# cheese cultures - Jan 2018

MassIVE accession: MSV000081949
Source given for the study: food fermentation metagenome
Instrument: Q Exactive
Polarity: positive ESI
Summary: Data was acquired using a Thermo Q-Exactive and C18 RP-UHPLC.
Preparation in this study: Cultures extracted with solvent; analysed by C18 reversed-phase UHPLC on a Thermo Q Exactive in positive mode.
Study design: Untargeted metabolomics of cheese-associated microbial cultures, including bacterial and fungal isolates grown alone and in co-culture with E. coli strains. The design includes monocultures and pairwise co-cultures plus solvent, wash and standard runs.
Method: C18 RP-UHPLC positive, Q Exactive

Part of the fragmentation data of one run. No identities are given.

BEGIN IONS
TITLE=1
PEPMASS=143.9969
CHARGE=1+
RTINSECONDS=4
56.9653 2
78.9972 3
79.0181 6
84.9598 100
88.0234 2
97.0077 11
102.0130 4
102.9703 19
120.0236 42
120.9809 7
121.9664 3
122.0192 56
125.9862 2
143.9975 2
END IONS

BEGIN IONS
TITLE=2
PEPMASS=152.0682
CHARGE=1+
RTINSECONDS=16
86.9929 3
100.0244 9
101.0253 2
102.0222 3
105.0033 4
110.0085 2
118.0348 3
124.0755 2
128.0193 17
129.0204 7
130.0168 4
134.0600 22
146.0299 2
152.0684 100
END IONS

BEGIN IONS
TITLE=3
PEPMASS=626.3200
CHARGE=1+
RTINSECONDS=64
70.0654 2
138.0524 18
154.0839 2
204.0631 1
217.0543 1
233.1257 3
235.1051 5
251.1366 25
252.1387 1
315.1395 4
348.1892 100
349.1917 7
390.2099 1
END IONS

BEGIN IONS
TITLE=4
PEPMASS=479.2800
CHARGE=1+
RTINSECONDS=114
70.0655 8
84.0809 2
86.0965 2
110.0717 2
116.0706 2
129.1018 2
135.0502 1
138.0528 13
154.0836 12
156.0765 2
186.0773 1
235.1189 5
251.1365 100
252.1409 9
END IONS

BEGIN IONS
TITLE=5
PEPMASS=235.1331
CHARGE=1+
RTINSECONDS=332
81.0700 26
95.0857 25
105.0699 20
119.0856 27
121.0649 20
147.0808 20
151.0757 19
163.0754 56
179.0704 65
179.1064 46
189.1279 23
193.0862 26
217.1226 53
235.1346 100
END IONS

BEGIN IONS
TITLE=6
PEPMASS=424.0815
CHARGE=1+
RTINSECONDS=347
88.0215 18
102.0373 5
126.0371 7
128.0706 5
134.0093 9
160.0247 36
162.0041 49
174.0546 5
188.0197 26
194.0124 16
203.0814 100
204.0850 7
229.0967 11
263.0846 7
END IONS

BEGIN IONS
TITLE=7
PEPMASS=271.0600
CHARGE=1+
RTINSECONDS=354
56.0499 2
70.9951 2
73.0109 10
80.0495 1
112.0215 2
114.0370 2
126.0371 100
127.0400 3
153.0482 3
170.0269 11
201.9989 2
225.0692 2
227.0663 2
271.0565 73
END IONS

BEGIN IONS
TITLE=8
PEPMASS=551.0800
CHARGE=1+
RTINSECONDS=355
70.0654 6
110.0717 4
145.9883 3
216.0067 100
221.0358 6
245.0334 5
247.0456 11
247.9786 33
277.2715 3
301.9676 3
303.0202 73
304.0253 3
349.0089 20
551.0814 57
END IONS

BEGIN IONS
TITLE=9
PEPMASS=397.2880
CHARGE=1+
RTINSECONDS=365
70.0656 3
379.2803 4
397.2894 100
END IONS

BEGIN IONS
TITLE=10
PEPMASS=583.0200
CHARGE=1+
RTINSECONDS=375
221.0354 26
251.1177 26
275.0112 15
288.9733 6
312.9695 5
314.9062 24
326.0926 11
343.1285 61
351.9803 17
358.0313 14
367.0065 5
380.9440 17
412.9916 27
583.0201 100
END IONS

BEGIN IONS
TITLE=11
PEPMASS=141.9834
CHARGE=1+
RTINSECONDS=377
56.9652 8
60.9581 2
61.0075 1
70.0128 21
79.0180 100
88.0232 47
97.0286 1
100.0757 1
102.0337 2
118.9674 7
120.0236 1
END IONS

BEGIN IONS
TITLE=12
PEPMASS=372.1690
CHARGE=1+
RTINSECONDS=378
112.9909 6
131.0012 8
149.0120 6
177.0068 4
211.1005 4
229.1112 41
247.1216 100
248.1253 4
265.1318 27
270.1374 5
285.1371 27
303.1470 16
331.1425 43
349.1519 6
END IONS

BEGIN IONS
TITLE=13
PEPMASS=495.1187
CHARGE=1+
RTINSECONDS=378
102.0371 13
112.0215 8
114.0372 8
121.0285 11
143.0638 6
155.0637 6
174.0551 6
175.0865 11
185.0378 100
205.0973 27
231.0256 45
257.0410 61
275.0845 18
309.0717 14
END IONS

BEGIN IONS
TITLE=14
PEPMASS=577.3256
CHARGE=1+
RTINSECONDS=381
112.9907 6
131.0014 9
149.0121 9
211.0990 4
229.1110 39
247.1214 100
248.1254 5
265.1318 25
270.1371 5
285.1366 28
303.1472 30
331.1423 66
349.1532 12
457.2838 6
END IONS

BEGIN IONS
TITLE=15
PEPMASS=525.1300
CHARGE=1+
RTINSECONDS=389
70.0654 3
109.0760 3
126.0371 6
131.0639 10
139.0864 7
203.0813 100
204.0843 3
217.0461 6
229.0972 9
263.0514 83
273.0688 9
289.0670 97
290.0706 6
323.0544 7
END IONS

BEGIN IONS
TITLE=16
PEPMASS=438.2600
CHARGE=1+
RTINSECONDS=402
70.0654 4
227.1305 3
228.1376 4
238.9402 2
346.2523 9
364.2640 18
374.2477 11
392.2578 50
402.2426 62
403.2466 9
420.2531 100
421.2575 10
438.2636 70
END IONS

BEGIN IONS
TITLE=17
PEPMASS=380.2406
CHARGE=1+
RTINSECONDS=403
149.1319 1
281.1192 1
297.1723 1
299.1307 3
315.1843 3
315.8578 1
316.1867 1
329.2474 1
339.2142 42
340.2174 4
361.2369 1
380.2407 100
END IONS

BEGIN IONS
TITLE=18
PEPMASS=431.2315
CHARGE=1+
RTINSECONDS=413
56.9652 4
293.1781 45
311.1884 100
311.2239 4
312.1917 5
327.1839 5
328.1875 6
329.1994 45
334.2071 4
346.1982 4
352.2170 4
358.9261 3
385.2256 38
431.2377 4
END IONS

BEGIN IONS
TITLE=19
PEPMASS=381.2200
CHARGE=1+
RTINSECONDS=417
95.0856 3
126.0218 4
165.0520 3
279.1260 9
297.1371 4
319.2613 14
335.1836 10
349.1987 8
381.2243 100
END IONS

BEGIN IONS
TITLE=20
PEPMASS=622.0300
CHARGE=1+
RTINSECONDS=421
125.9914 22
204.9738 7
245.9366 25
246.9233 8
247.9326 8
274.9329 10
275.1545 6
289.9430 10
290.9253 8
309.9515 9
413.9747 9
519.2395 6
540.0064 9
622.0302 100
END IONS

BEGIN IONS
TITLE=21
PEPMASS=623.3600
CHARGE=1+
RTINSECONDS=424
131.0016 8
149.0123 9
239.1307 8
257.1421 82
275.1526 100
276.1570 6
280.1585 5
293.1616 6
298.1681 7
313.1678 38
331.1791 43
349.1454 10
495.3349 7
513.3466 13
END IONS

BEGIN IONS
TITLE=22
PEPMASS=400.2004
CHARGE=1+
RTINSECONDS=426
112.9909 4
131.0016 6
149.0124 4
239.1310 6
257.1422 88
258.1456 5
275.1527 100
276.1562 7
280.1578 6
293.1629 4
298.1689 5
313.1682 26
331.1787 6
359.1738 41
END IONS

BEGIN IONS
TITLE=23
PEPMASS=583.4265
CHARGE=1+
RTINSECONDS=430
56.0496 2
119.1510 2
122.0894 2
184.0228 2
213.0338 3
289.1736 3
293.1782 31
311.1888 100
312.1931 3
329.1997 68
334.2072 3
347.2112 5
352.2170 9
583.4260 5
END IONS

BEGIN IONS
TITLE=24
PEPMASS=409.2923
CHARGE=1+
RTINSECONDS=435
173.0104 4
185.0477 2
187.0257 3
189.0055 3
201.0418 3
213.0429 2
229.0746 2
309.1503 12
327.1589 9
345.1570 17
346.1619 2
363.1700 2
368.1725 3
409.2951 100
END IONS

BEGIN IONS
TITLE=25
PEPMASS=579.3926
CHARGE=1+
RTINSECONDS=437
309.1729 14
310.1764 1
327.1840 100
328.1871 10
345.1949 35
346.1979 3
350.1997 9
368.2108 1
579.3928 12
END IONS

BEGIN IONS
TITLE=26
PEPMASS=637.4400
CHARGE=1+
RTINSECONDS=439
211.9792 1
218.8280 1
319.1939 43
320.1987 9
337.2045 100
338.2081 30
339.1893 25
340.1963 2
343.2211 1
355.2156 27
356.2193 8
360.2178 2
378.2307 8
379.2351 1
END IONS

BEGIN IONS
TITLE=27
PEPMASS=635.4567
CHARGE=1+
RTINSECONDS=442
241.1115 4
315.1912 4
319.1941 38
320.1973 3
337.2046 100
338.2084 8
355.2156 68
356.2199 6
360.2214 3
378.2315 9
END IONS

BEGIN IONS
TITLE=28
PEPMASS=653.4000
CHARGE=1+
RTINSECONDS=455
70.0654 30
189.0232 6
335.1882 44
336.1943 31
353.2009 35
354.2025 14
355.1595 31
356.1610 22
357.1476 9
357.1819 38
363.0370 9
375.1819 41
572.2216 7
653.4040 100
END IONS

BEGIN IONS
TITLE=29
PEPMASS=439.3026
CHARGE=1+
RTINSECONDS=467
174.9900 8
187.0263 8
189.0058 18
199.0259 5
201.0419 9
203.0209 5
271.0835 8
275.0787 9
285.0994 15
295.2236 5
339.1841 6
355.1778 10
373.1881 6
439.3026 100
END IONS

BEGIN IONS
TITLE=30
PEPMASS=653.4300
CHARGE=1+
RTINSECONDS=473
173.0108 13
185.0107 13
187.0257 12
189.0057 21
203.0213 16
215.0578 24
229.0730 20
271.0838 12
285.0994 19
355.1795 20
355.2160 23
371.1877 24
372.1902 31
373.1881 100
END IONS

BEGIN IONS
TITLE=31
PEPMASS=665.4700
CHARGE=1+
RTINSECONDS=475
89.0598 2
337.2043 59
338.1718 1
338.2061 6
343.2199 6
344.2264 4
355.2155 100
356.2173 11
373.2266 14
378.2307 12
665.4667 3
END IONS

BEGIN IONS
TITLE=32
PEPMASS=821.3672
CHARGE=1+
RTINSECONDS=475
85.0761 12
102.0373 8
113.0292 13
114.0371 19
126.0369 19
128.0528 31
143.0640 7
155.0638 13
174.0547 19
175.0864 41
205.0972 100
275.0838 34
557.2701 18
583.2872 18
END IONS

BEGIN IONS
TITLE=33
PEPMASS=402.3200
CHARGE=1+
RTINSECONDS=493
71.0496 14
85.0285 16
103.0390 100
131.0704 14
END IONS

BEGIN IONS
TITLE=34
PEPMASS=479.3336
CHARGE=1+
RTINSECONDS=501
145.0854 3
166.9848 14
181.0517 2
209.0831 2
223.0114 4
313.2727 10
331.1795 2
335.2569 8
387.2031 8
405.2157 28
406.2163 2
439.3015 8
461.2433 5
479.3347 100
END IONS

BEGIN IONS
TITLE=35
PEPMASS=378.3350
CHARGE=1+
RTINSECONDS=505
167.0365 6
170.9950 10
174.9902 14
185.0107 12
189.0057 32
199.0261 6
203.0213 10
225.0421 13
229.0366 6
239.0574 10
335.1517 9
337.1672 59
338.1699 10
378.3344 100
END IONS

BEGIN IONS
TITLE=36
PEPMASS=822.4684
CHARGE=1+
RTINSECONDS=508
62.9821 5
88.9974 24
116.9924 2
162.9067 9
203.0812 5
273.0688 4
325.2137 3
327.2267 100
328.2310 6
428.1562 3
430.1758 15
444.1542 4
448.1864 3
822.4648 7
END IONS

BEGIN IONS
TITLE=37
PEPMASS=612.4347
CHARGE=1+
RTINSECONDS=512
70.0653 3
81.0701 2
86.0966 3
138.0526 72
182.2245 2
235.1053 17
402.8845 2
418.3299 22
506.2759 2
515.3823 34
516.3843 3
612.4344 100
END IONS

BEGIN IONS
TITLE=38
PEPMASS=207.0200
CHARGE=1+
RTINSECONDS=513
84.9598 9
115.9641 100
116.9727 3
120.0807 2
133.9746 35
143.9969 3
147.1170 2
148.0868 2
156.9907 10
165.1136 4
165.9909 7
184.0016 12
189.1639 4
207.0175 3
END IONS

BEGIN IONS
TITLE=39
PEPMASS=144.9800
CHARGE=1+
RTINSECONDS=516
62.9295 16
71.0494 2
103.9555 12
118.0651 1
120.9649 3
121.9662 100
122.9697 1
144.9821 12
END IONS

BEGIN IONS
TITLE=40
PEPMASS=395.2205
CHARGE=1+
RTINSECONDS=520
116.9720 31
116.9844 28
131.0002 19
145.0158 24
158.9949 33
173.0107 57
174.9900 67
177.0059 38
189.0055 73
203.0208 20
209.0833 20
313.1665 37
331.1777 100
349.1883 62
END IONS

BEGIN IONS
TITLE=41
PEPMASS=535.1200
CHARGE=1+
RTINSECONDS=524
57.9352 9
145.0161 9
157.0154 9
158.9946 22
170.9940 10
173.0103 26
174.9897 13
177.0059 37
185.0102 12
189.0055 45
331.1784 10
413.0934 10
471.0759 100
472.0801 10
END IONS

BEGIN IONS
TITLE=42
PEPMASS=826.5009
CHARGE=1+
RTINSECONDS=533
62.9822 5
88.9974 36
116.9922 3
162.9069 9
329.2425 100
330.2451 9
429.1692 3
432.1905 19
433.1943 5
446.1707 6
450.2018 7
461.1974 4
476.2170 4
826.4946 8
END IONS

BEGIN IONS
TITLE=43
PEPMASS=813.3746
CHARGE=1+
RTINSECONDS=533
85.0762 4
86.0967 9
113.0295 5
114.0371 9
125.0001 4
128.0527 3
155.0641 5
174.0556 10
175.0868 14
184.0734 100
205.0975 51
275.0851 14
549.2834 5
575.2986 9
END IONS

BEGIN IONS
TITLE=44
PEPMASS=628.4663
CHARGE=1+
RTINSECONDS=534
57.0703 1
70.0654 1
71.0857 1
86.0965 3
89.0597 1
138.0525 43
154.0836 4
251.1363 9
400.3200 1
418.3289 26
419.3331 3
515.3817 51
516.3845 6
628.4659 100
END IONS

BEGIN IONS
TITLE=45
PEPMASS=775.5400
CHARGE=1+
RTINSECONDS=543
60.0815 2
86.0965 14
104.1066 2
124.9996 2
174.0766 2
184.0733 100
185.0770 14
328.8199 2
340.9813 2
513.8559 2
END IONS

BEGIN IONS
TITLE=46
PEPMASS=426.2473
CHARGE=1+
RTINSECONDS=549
97.1015 3
109.1012 3
160.2082 2
175.0058 2
191.0012 4
205.0925 4
329.1774 8
361.2036 5
378.2433 4
380.2390 17
381.2438 3
408.2360 94
409.2387 12
426.2465 100
END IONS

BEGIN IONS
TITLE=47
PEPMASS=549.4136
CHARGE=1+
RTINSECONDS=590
57.0704 11
67.0544 5
71.0857 8
81.0700 9
95.0856 7
177.8708 5
265.1790 7
344.7450 6
406.7275 6
417.3769 6
523.3778 7
549.4113 100
END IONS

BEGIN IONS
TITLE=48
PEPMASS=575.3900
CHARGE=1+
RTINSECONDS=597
56.8973 4
67.0546 5
90.9767 42
334.9567 5
348.7183 5
507.4033 100
508.4060 8
END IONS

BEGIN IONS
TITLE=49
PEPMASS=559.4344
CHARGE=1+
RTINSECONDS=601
90.9767 7
110.9385 4
126.9513 5
158.1140 5
242.9274 7
377.2655 5
491.8060 6
559.4337 100
END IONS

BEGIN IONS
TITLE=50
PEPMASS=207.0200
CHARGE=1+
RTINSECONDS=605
83.0606 2
84.9459 2
115.9641 100
116.9723 4
124.0871 2
133.9747 32
138.9801 2
148.0869 3
156.9907 12
165.1136 7
165.9908 8
184.0017 12
190.0968 2
207.0177 2
END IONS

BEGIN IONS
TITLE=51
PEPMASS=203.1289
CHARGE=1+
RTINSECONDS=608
58.9788 6
87.0742 7
121.0763 8
162.1028 26
163.0866 10
163.0985 15
186.1023 12
203.1309 100
END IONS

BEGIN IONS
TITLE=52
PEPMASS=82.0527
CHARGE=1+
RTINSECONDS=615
54.0344 100
73.0173 9
82.0527 57
END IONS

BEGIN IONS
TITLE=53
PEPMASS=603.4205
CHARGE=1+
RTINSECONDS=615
73.0103 2
90.9766 41
95.0854 4
109.1016 4
135.1169 4
488.0803 3
535.4333 100
536.4360 12
END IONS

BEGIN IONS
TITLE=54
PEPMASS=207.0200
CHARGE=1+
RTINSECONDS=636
58.0656 3
115.9641 100
116.0530 3
116.9722 5
123.0441 2
124.0872 2
133.9746 33
148.0869 3
156.9906 10
165.1133 8
165.9911 7
166.0975 4
184.0014 12
207.0177 3
END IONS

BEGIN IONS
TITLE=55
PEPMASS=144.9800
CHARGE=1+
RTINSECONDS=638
62.9294 17
103.9555 11
120.9650 2
121.9661 100
122.9703 1
144.9821 14
END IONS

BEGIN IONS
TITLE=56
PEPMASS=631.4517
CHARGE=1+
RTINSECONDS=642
52.0005 2
90.9767 54
117.9871 2
328.0697 2
353.3026 2
563.4650 100
564.4717 18
END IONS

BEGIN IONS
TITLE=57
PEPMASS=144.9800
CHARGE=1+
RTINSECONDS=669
62.9294 17
103.9555 12
120.9647 1
121.9661 100
144.9821 13
END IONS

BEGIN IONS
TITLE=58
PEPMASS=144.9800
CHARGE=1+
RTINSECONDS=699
62.9294 16
103.9555 12
120.9649 2
121.9661 100
144.9821 12
END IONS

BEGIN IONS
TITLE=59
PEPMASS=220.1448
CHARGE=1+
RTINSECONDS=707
124.0868 17
136.0868 21
137.1072 14
160.0869 15
161.0822 16
161.1072 33
162.1025 34
177.1136 24
178.0966 20
178.1093 21
178.1332 29
179.0930 15
202.0950 14
220.1422 100
END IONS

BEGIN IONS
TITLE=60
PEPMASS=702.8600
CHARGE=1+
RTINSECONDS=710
70.0655 5
86.0964 4
89.0601 3
90.9765 46
119.8842 3
158.9641 54
216.9244 4
226.9514 100
273.8022 3
352.7834 3
362.9260 17
373.6871 3
416.1984 3
473.7677 3
END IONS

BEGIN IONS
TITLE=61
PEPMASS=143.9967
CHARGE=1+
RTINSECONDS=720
56.9652 12
60.9580 2
61.0076 3
70.0128 31
79.0180 100
81.0143 1
84.9597 7
88.0231 25
91.0279 2
102.0337 2
102.9701 1
121.9660 5
122.0191 5
END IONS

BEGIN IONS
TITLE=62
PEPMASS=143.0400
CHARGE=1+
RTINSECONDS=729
56.9652 10
60.9581 4
61.0076 2
70.0128 23
78.9974 2
79.0180 100
84.9598 14
88.0232 40
97.0076 7
102.0129 3
102.9702 3
118.9674 1
120.0235 36
143.0407 2
END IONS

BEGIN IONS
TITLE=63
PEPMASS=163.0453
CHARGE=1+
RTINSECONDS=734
80.9451 8
82.0139 15
84.9600 20
100.0243 100
116.9662 11
118.0349 34
121.9575 16
122.0192 7
123.0401 11
139.9821 36
140.0297 99
140.9728 13
141.0246 3
163.0462 54
END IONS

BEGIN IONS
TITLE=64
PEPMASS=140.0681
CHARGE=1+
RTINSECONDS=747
56.9653 71
57.9353 12
72.9374 5
74.0966 63
80.9452 17
98.9555 5
98.9612 8
100.0243 12
114.0893 4
116.9658 74
116.9721 74
117.9662 5
118.0349 6
140.0682 100
END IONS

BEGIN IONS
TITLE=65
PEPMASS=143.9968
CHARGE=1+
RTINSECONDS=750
56.9652 4
70.0128 6
78.9972 4
79.0180 31
84.9598 100
88.0232 16
97.0076 13
102.0129 4
102.9702 18
120.0235 48
120.9808 7
121.9661 3
122.0192 47
125.9862 2
END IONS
